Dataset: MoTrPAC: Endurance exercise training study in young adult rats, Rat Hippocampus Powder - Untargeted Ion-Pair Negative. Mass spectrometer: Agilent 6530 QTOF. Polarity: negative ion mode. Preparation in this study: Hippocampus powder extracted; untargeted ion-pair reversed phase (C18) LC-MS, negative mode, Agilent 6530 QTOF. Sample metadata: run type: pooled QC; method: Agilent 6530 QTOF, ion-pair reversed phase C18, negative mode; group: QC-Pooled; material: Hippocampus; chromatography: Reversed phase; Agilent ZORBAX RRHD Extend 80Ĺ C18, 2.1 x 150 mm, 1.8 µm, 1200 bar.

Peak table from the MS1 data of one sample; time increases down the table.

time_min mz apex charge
13.34 719.039 2.4e3 1
13.34 601.029 2.4e3 -
13.34 649.032 2.3e3 -
13.34 865.051 1.9e3 -
13.34 698.036 1.5e3 -
13.34 919.045 1.4e3 -
13.34 925.051 1.3e3 -
13.34 692.042 1.2e3 -
13.34 734.030 1.2e3 -
13.34 513.998 1.2e3 -
13.34 505.014 1.2e3 -
13.34 656.049 1.1e3 -
13.34 872.053 1.1e3 -
13.34 517.007 1.1e3 -
13.34 957.058 1.0e3 -
13.36 571.854 3.1e3 -
13.36 645.031 2.2e3 -
13.36 641.034 2.1e3 -
13.36 619.029 2.0e3 -
13.36 629.029 2.0e3 1
13.36 667.037 1.8e3 -
13.36 909.056 1.7e3 -
13.36 919.057 1.7e3 -
13.36 603.029 1.6e3 -
13.36 597.030 1.5e3 -
13.36 905.056 1.5e3 -
13.36 589.031 1.4e3 -
13.36 766.051 1.3e3 -
13.36 891.045 1.3e3 -
13.36 632.029 1.2e3 -
13.36 985.000 1.2e3 -
13.36 878.070 1.2e3 -
13.36 666.034 1.1e3 -
13.36 696.039 1.1e3 -
13.36 943.063 1.1e3 -
13.37 633.038 2.6e3 -
13.37 683.037 2.5e3 -
13.37 472.005 2.0e3 -
13.37 731.039 1.9e3 -
13.37 607.027 1.6e3 1
